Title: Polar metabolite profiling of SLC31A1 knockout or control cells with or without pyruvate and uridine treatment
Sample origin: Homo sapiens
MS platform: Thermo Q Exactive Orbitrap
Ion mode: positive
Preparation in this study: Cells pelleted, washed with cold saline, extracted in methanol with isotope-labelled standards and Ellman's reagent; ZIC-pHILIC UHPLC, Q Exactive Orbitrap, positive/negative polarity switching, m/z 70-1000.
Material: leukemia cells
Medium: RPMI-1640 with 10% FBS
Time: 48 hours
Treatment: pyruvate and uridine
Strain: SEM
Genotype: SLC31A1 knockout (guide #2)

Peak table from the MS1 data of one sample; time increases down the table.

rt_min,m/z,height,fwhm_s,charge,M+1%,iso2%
2.77,142.050,7.6e4,13,-,-,-
2.77,221.055,6.9e4,13,-,-,-
2.80,197.092,3.4e5,51,-,-,-
2.80,278.113,2.7e5,45,-,-,-
2.80,278.074,1.8e5,19,-,-,-
2.80,212.055,1.8e5,50,-,-,-
2.80,267.097,1.6e5,48,-,-,-
2.80,135.055,1.1e5,28,-,-,-
2.80,152.100,1.1e5,33,-,-,-
2.80,478.090,9.0e4,37,-,-,-
2.80,339.081,8.8e4,33,-,-,-
2.80,385.069,7.9e4,34,-,-,-
2.80,324.064,7.7e4,16,-,-,-
2.80,270.109,7.0e4,10,-,-,-
2.80,153.091,6.5e4,10,-,-,-
2.82,271.092,4.0e5,33,-,-,-
2.82,196.060,3.6e5,41,-,-,-
2.82,146.980,3.5e5,40,-,-,-
2.82,273.060,1.9e5,13,-,-,-
2.82,475.073,1.2e5,21,-,-,-
2.82,151.050,1.1e5,42,-,-,-
2.82,171.065,9.6e4,16,-,-,-
2.82,209.092,8.4e4,53,-,-,-
2.82,477.106,7.7e4,30,-,-,-
2.82,310.103,7.6e4,7,-,-,-
2.82,295.210,7.5e4,7,-,-,-
2.82,180.066,6.7e4,25,-,-,-
2.82,444.378,6.6e4,13,-,-,-
2.82,349.110,6.1e4,21,-,-,-
2.85,268.129,3.9e5,42,1,21,-
2.85,134.081,2.7e5,22,-,-,-
2.85,281.113,1.3e5,36,-,-,-
2.85,216.050,1.1e5,22,-,-,-
2.87,500.196,1.9e5,21,-,-,-
2.87,524.097,1.7e5,48,-,-,-
2.87,351.165,1.4e5,45,-,-,-
2.87,229.070,1.1e5,43,-,-,-
2.87,357.087,9.2e4,6,-,-,-
2.87,91.054,5.2e4,7,-,-,-
2.90,198.076,1.4e5,40,-,-,-
2.90,141.055,1.3e5,24,-,-,-
2.90,170.093,1.1e5,25,-,-,-
2.90,365.092,6.3e4,12,-,-,-
2.92,269.113,2.4e5,84,-,-,-
2.92,298.139,9.0e4,34,-,-,-
2.92,237.170,7.9e4,18,-,-,-
2.92,112.039,6.9e4,19,-,-,-
2.92,492.118,6.1e4,10,-,-,-
2.95,296.123,2.9e5,58,-,-,-
2.95,253.082,2.7e5,28,-,-,-
2.95,498.879,2.4e5,25,-,-,-
2.95,280.129,1.6e5,28,-,-,-
2.95,185.045,1.6e5,25,-,-,-
2.95,382.069,1.2e5,49,-,-,-
2.95,192.087,1.2e5,19,-,-,-
2.95,369.091,9.4e4,60,-,-,-
2.95,217.064,8.1e4,15,-,-,-
2.95,547.060,8.0e4,46,-,-,-
2.95,295.139,6.8e4,22,-,-,-
2.95,169.069,5.6e4,7,-,-,-
2.97,340.112,3.9e5,44,1,23,-
2.97,239.102,3.4e5,27,-,-,-
2.97,184.084,1.8e5,21,-,-,-
2.97,166.155,1.6e5,33,-,-,-
2.97,138.055,1.5e5,43,-,-,-
2.97,199.108,1.5e5,33,-,-,-
2.97,194.092,1.2e5,37,-,-,-
2.97,229.154,1.0e5,58,-,-,-
2.97,255.109,9.8e4,18,-,-,-
2.97,309.126,7.9e4,7,-,-,-
2.97,252.098,5.8e4,16,-,-,-
3.00,910.845,2.7e5,18,1,46,40
3.00,626.009,2.4e5,21,1,28,-
3.00,172.060,1.6e5,24,-,-,-
3.00,644.064,1.5e5,10,-,-,-
3.00,148.063,1.2e5,36,-,-,-
3.00,243.112,1.1e5,16,-,-,-
3.00,224.103,1.1e5,43,-,-,-
3.00,250.093,9.9e4,16,-,-,-
3.00,134.047,9.4e4,36,-,-,-
3.00,484.900,9.1e4,24,-,-,-
3.00,228.098,9.0e4,21,-,-,-
3.00,126.074,7.3e4,21,-,-,-
3.00,246.097,5.1e4,13,-,-,-
3.02,246.170,3.7e5,29,-,-,-
3.02,136.087,3.3e5,25,-,-,-
3.02,170.118,2.4e5,33,-,-,-
3.02,86.060,7.8e4,21,-,-,-
3.02,267.145,6.8e4,21,-,-,-
3.05,188.092,2.6e5,37,-,-,-
3.05,131.060,1.9e5,39,-,-,-
3.05,182.092,1.9e5,43,-,-,-
3.05,900.854,9.3e4,12,-,-,-
3.05,188.128,9.2e4,40,-,-,-
3.05,633.022,8.0e4,13,-,-,-
3.05,122.060,7.0e4,16,-,-,-
3.05,88.112,6.5e4,24,-,-,-
3.07,159.076,3.7e5,52,-,-,-
3.07,170.045,3.1e5,43,-,-,-
3.07,218.102,2.4e5,28,-,-,-
3.07,303.070,2.2e5,12,-,-,-
3.07,140.071,1.9e5,24,-,-,-
3.07,894.846,1.6e5,16,1,50,42
3.07,523.955,1.6e5,22,-,-,-
3.07,287.123,1.5e5,53,-,-,-
3.07,128.071,1.3e5,47,-,-,-
3.07,97.076,1.1e5,19,-,-,-
3.07,164.082,1.1e5,71,-,-,-
3.07,289.103,9.8e4,28,-,-,-
3.07,224.055,9.3e4,15,-,-,-
3.07,154.086,8.9e4,18,-,-,-
3.07,300.201,8.7e4,12,-,-,-
3.07,193.159,8.1e4,10,-,-,-
3.07,172.116,7.6e4,18,-,-,-
3.07,806.563,7.5e4,10,-,-,-
3.09,126.055,3.0e5,28,-,-,-
3.09,279.058,2.4e5,18,-,-,-
3.09,211.071,2.3e5,43,-,-,-
3.09,327.118,2.3e5,30,-,-,-
3.09,212.103,1.6e5,25,-,-,-
3.09,184.108,1.4e5,26,-,-,-
3.09,158.081,1.4e5,55,-,-,-
3.09,187.071,1.3e5,24,-,-,-
3.09,196.108,1.2e5,24,-,-,-
3.09,213.160,1.1e5,49,-,-,-
3.09,200.092,1.1e5,21,-,-,-
3.09,268.118,1.1e5,18,-,-,-
3.09,268.093,1.1e5,24,-,-,-
3.09,257.113,9.7e4,28,-,-,-
3.09,285.108,9.2e4,46,-,-,-
3.09,80.049,8.9e4,13,-,-,-
3.09,243.097,8.9e4,50,-,-,-
3.09,221.092,6.8e4,28,-,-,-
3.09,209.153,5.4e4,13,-,-,-
3.09,532.015,5.3e4,13,-,-,-
3.12,162.076,4.0e5,21,-,-,-
3.12,271.045,2.9e5,22,-,-,-
3.12,329.097,2.4e5,23,-,-,-
3.12,255.097,1.9e5,23,-,-,-
3.12,124.039,1.8e5,34,-,-,-
3.12,259.128,1.7e5,37,-,-,-
3.12,164.067,1.2e5,65,-,-,-
3.12,217.071,1.1e5,31,-,-,-
3.12,225.087,9.4e4,52,-,-,-
3.12,311.087,7.6e4,28,-,-,-
3.12,116.071,7.3e4,30,-,-,-
3.14,169.061,2.6e5,26,-,-,-
3.14,905.889,2.2e5,19,1,42,51
3.14,599.056,8.8e4,13,-,-,-
3.14,147.076,7.9e4,15,-,-,-
3.14,245.194,7.3e4,9,-,-,-
3.14,800.609,5.0e4,15,-,-,-
3.17,311.073,4.5e5,9,-,-,-
3.17,185.080,1.8e5,21,-,-,-
3.17,168.101,1.6e5,36,-,-,-
3.17,107.060,9.0e4,58,-,-,-
3.17,140.082,8.4e4,25,-,-,-
3.17,347.144,8.0e4,10,-,-,-
3.17,245.113,7.7e4,47,-,-,-
3.17,548.010,7.7e4,18,-,-,-
3.17,97.102,7.5e4,7,-,-,-
3.17,174.103,7.4e4,13,-,-,-
3.17,259.092,7.3e4,32,-,-,-
3.17,329.004,6.7e4,22,-,-,-
3.17,84.064,6.6e4,103,-,-,-
3.17,101.060,5.0e4,16,-,-,-
3.19,482.904,3.8e5,28,1,25,-
3.19,294.108,1.5e5,61,-,-,-
3.19,343.130,1.1e5,9,-,-,-
3.19,288.119,1.0e5,18,-,-,-
3.19,685.014,7.6e4,26,-,-,-
3.19,444.378,7.3e4,25,-,-,-
3.19,352.320,6.7e4,25,-,-,-
3.19,362.107,6.1e4,16,-,-,-
3.22,373.122,3.9e5,22,-,-,-
3.22,302.050,3.7e5,19,-,-,-
3.22,245.065,2.2e5,22,-,-,-
3.22,234.133,2.2e5,48,-,-,-
3.22,478.952,2.2e5,62,-,-,-
3.22,119.060,1.5e5,29,-,-,-
3.22,205.082,1.4e5,22,-,-,-
3.22,306.081,1.0e5,21,-,-,-
3.22,288.070,9.2e4,19,-,-,-
3.22,202.091,9.1e4,16,-,-,-
3.22,157.069,7.6e4,60,-,-,-
3.22,263.069,6.2e4,7,-,-,-
3.24,120.068,3.8e5,45,-,-,-
3.24,846.896,2.8e5,12,1,41,27
3.24,193.078,2.1e5,15,-,-,-
3.24,377.162,1.1e5,7,-,-,-
3.24,142.050,9.8e4,35,-,-,-
3.24,327.034,9.0e4,21,-,-,-
3.24,150.068,8.6e4,36,-,-,-
3.24,385.048,7.4e4,15,-,-,-
3.24,227.212,6.6e4,7,-,-,-
3.27,185.101,4.5e5,23,-,-,-
3.27,165.066,3.4e5,26,-,-,-
3.27,166.092,2.7e5,7,-,-,-
3.27,153.066,1.9e5,43,-,-,-
3.27,154.073,1.4e5,37,-,-,-
3.27,150.103,7.8e4,29,-,-,-
3.27,182.165,7.3e4,40,-,-,-
3.27,381.019,6.3e4,12,-,-,-
3.27,342.100,6.0e4,40,-,-,-
3.27,153.091,5.9e4,12,-,-,-
3.29,185.099,3.8e5,25,-,-,-
3.29,152.071,3.8e5,19,-,-,-
3.29,323.103,2.9e5,13,-,-,-
3.29,202.071,2.2e5,31,-,-,-
3.29,211.088,2.1e5,26,-,-,-
3.29,289.065,1.1e5,21,-,-,-
3.29,187.099,1.1e5,21,-,-,-
3.29,134.060,1.0e5,18,-,-,-
3.29,270.315,1.0e5,53,-,-,-
3.29,242.066,9.0e4,53,-,-,-
3.29,187.079,7.4e4,50,-,-,-
3.29,310.110,7.3e4,56,-,-,-
3.31,177.066,2.2e5,29,-,-,-
3.31,131.034,2.0e5,18,-,-,-
3.31,185.024,1.9e5,23,-,-,-
3.31,185.103,1.9e5,19,-,-,-
3.31,166.109,1.0e5,32,-,-,-
3.31,108.068,7.0e4,40,-,-,-
3.31,314.134,6.4e4,12,-,-,-
3.31,114.074,5.6e4,13,-,-,-
3.31,315.088,5.1e4,23,-,-,-
3.34,269.046,1.6e5,9,-,-,-
3.34,235.007,1.1e5,22,-,-,-
3.34,176.092,9.7e4,94,-,-,-
3.34,169.086,8.5e4,21,-,-,-
3.34,187.060,7.5e4,28,-,-,-
3.34,334.076,7.1e4,9,-,-,-
3.34,300.201,5.8e4,29,-,-,-
3.36,341.096,3.4e5,59,-,-,-
3.36,479.944,2.4e5,53,-,-,-
3.36,377.144,9.5e4,15,-,-,-
3.36,834.595,5.5e4,10,-,-,-
3.36,193.159,4.7e4,12,-,-,-
3.39,232.118,8.7e4,60,-,-,-
3.39,433.329,7.8e4,21,-,-,-
3.41,233.157,2.2e5,25,-,-,-
3.41,150.055,1.0e5,60,-,-,-
3.41,284.124,8.7e4,35,-,-,-
3.41,270.061,7.7e4,50,-,-,-
3.41,452.321,5.7e4,31,-,-,-
3.41,151.050,4.6e4,13,-,-,-
3.41,227.212,4.5e4,15,-,-,-
3.41,200.165,4.5e4,47,-,-,-
3.44,229.082,1.9e5,51,-,-,-
3.44,95.060,1.5e5,35,-,-,-
3.44,775.632,4.9e4,13,-,-,-
3.44,194.085,4.7e4,28,-,-,-
3.44,299.123,4.7e4,16,-,-,-
3.44,84.508,4.1e4,15,-,-,-
3.46,257.090,1.7e5,13,-,-,-
3.46,109.076,7.6e4,34,-,-,-
3.46,721.502,6.1e4,25,-,-,-
3.46,257.055,4.8e4,9,-,-,-
3.49,446.003,1.6e5,48,-,-,-
3.49,412.935,7.8e4,57,-,-,-
3.49,111.493,6.1e4,51,-,-,-
3.49,445.728,5.9e4,10,-,-,-
3.49,152.082,5.0e4,28,-,-,-
3.49,174.103,5.0e4,12,-,-,-
3.49,185.065,4.6e4,15,-,-,-
3.51,171.076,4.2e5,41,-,-,-
3.51,185.160,9.4e4,10,-,-,-
3.51,161.165,3.3e4,9,-,-,-
3.53,97.076,4.2e4,10,-,-,-
3.53,258.095,3.9e4,37,-,-,-
3.56,256.970,6.3e4,13,-,-,-
3.56,226.075,4.5e4,9,-,-,-
3.56,163.133,3.9e4,22,-,-,-
3.58,445.944,2.3e5,59,-,-,-
3.58,178.050,7.9e4,25,-,-,-
3.58,446.018,7.2e4,50,-,-,-
3.58,272.088,6.9e4,24,-,-,-
3.58,258.061,5.8e4,66,-,-,-
3.58,480.948,5.6e4,31,-,-,-
3.58,198.185,4.7e4,25,-,-,-
3.61,257.062,2.6e5,68,-,-,-
3.61,449.967,1.7e5,60,-,-,-
3.61,265.062,1.0e5,43,-,-,-
3.61,257.185,9.1e4,40,-,-,-
3.61,380.166,6.0e4,78,-,-,-
3.61,199.027,4.1e4,29,-,-,-
3.61,128.143,3.9e4,7,-,-,-
3.61,152.090,3.7e4,10,-,-,-
3.61,242.284,3.0e4,12,-,-,-
3.63,229.118,2.1e5,31,-,-,-
3.63,257.089,2.0e5,21,-,-,-
3.63,232.101,1.1e5,28,-,-,-
3.63,257.112,6.0e4,29,-,-,-
3.63,428.949,5.8e4,62,-,-,-
3.63,352.320,5.2e4,46,-,-,-
3.63,355.112,4.4e4,9,-,-,-
3.63,209.102,3.8e4,19,-,-,-
3.66,226.118,9.0e4,35,-,-,-
3.68,214.090,3.1e5,71,-,-,-
3.68,268.104,1.3e5,26,-,-,-
3.68,487.004,5.4e4,26,-,-,-
3.68,212.149,4.6e4,22,-,-,-
3.68,136.039,3.9e4,31,-,-,-
3.68,143.154,3.6e4,25,-,-,-
3.68,431.035,3.5e4,19,-,-,-
3.68,289.103,3.3e4,32,-,-,-
3.71,150.112,1.1e5,18,-,-,-
3.71,257.058,9.9e4,62,-,-,-
3.71,90.108,9.4e4,10,-,-,-
3.71,445.727,4.8e4,25,-,-,-
3.71,446.224,4.4e4,26,-,-,-
3.71,80.049,3.9e4,28,-,-,-
3.73,179.081,1.2e5,32,-,-,-
3.73,482.403,4.5e4,12,-,-,-
3.73,137.046,3.9e4,7,-,-,-
3.73,206.083,3.5e4,24,-,-,-
3.76,227.212,4.6e4,16,-,-,-
3.76,187.180,3.3e4,22,-,-,-
3.78,197.128,5.2e4,21,-,-,-
3.78,388.086,4.4e4,16,-,-,-
3.78,290.269,4.3e4,83,-,-,-
3.78,193.159,4.1e4,75,-,-,-
3.80,154.050,1.6e5,28,-,-,-
3.80,243.061,1.4e5,54,-,-,-
3.80,150.074,1.2e5,18,-,-,-
3.80,270.097,1.1e5,26,-,-,-
3.80,256.967,9.7e4,44,-,-,-
3.80,257.099,5.8e4,10,-,-,-
3.80,144.175,5.7e4,38,-,-,-
3.80,123.080,4.4e4,62,-,-,-
3.80,188.128,3.7e4,16,-,-,-
3.83,413.993,2.4e5,28,-,-,-
3.83,411.943,1.0e5,62,-,-,-
3.83,215.066,9.9e4,60,-,-,-
3.83,285.054,6.3e4,32,-,-,-
3.83,870.939,5.5e4,72,1,69,-
3.83,152.090,4.3e4,31,-,-,-
3.83,685.014,4.0e4,12,-,-,-
3.83,277.200,3.8e4,13,-,-,-
3.85,185.101,8.1e4,28,-,-,-
3.85,502.004,4.5e4,15,-,-,-
3.85,90.091,3.3e4,31,-,-,-
3.88,810.003,5.5e4,22,-,-,-
3.88,830.902,4.2e4,21,-,-,-
3.88,203.062,3.3e4,25,-,-,-
3.90,151.086,3.7e5,71,-,-,-
3.90,417.995,5.7e4,13,-,-,-
3.90,413.781,5.6e4,25,-,-,-
3.90,90.218,4.4e4,34,-,-,-
3.90,100.076,4.2e4,26,-,-,-
3.90,403.304,3.9e4,38,-,-,-
3.90,248.112,3.5e4,19,-,-,-
3.90,127.032,3.1e4,13,-,-,-
3.93,445.108,1.6e5,75,-,-,-
3.93,168.089,5.5e4,59,-,-,-
3.93,114.055,5.5e4,38,-,-,-
3.93,314.134,4.6e4,22,-,-,-
3.93,335.006,4.5e4,16,-,-,-
3.93,310.110,4.0e4,59,-,-,-
3.93,158.100,3.7e4,26,-,-,-
3.93,198.149,3.4e4,63,-,-,-
3.93,298.111,3.2e4,10,-,-,-
3.93,311.178,3.2e4,9,-,-,-
3.95,258.074,2.8e5,65,-,-,-
3.95,369.108,6.3e4,29,-,-,-
3.98,269.076,8.6e4,34,-,-,-
3.98,164.055,8.5e4,18,-,-,-
3.98,146.045,7.6e4,22,-,-,-
3.98,285.094,5.2e4,84,-,-,-
3.98,127.050,3.9e4,16,-,-,-
3.98,326.253,3.4e4,32,-,-,-
4.00,869.937,1.1e5,150,-,-,-
4.00,139.039,3.6e4,29,-,-,-
4.00,156.085,3.1e4,9,-,-,-
4.00,170.045,3.1e4,22,-,-,-
4.02,312.116,4.0e4,32,-,-,-
4.02,160.133,3.7e4,13,-,-,-
4.05,174.076,2.7e5,88,-,-,-
4.05,214.118,4.9e4,41,-,-,-
4.05,237.087,3.9e4,25,-,-,-
4.05,137.059,3.7e4,15,-,-,-
4.05,240.143,3.1e4,19,-,-,-
4.07,257.091,2.2e5,21,-,-,-
4.07,184.097,6.4e4,92,-,-,-
4.07,126.074,4.8e4,43,-,-,-
4.07,904.585,4.7e4,18,-,-,-
4.07,237.170,4.5e4,99,-,-,-
4.07,128.042,4.2e4,19,-,-,-
4.07,354.119,3.7e4,65,-,-,-
4.07,225.087,3.3e4,13,-,-,-
4.07,482.404,3.1e4,18,-,-,-
4.10,257.066,2.5e5,66,-,-,-
4.10,158.190,6.3e4,22,-,-,-
4.10,733.552,4.4e4,41,-,-,-
4.10,438.377,3.2e4,35,-,-,-
4.12,256.965,6.0e4,9,-,-,-
4.12,216.106,4.1e4,25,-,-,-
4.12,377.165,3.8e4,46,-,-,-
4.12,413.776,3.4e4,9,-,-,-
4.15,413.993,3.1e5,25,-,-,-
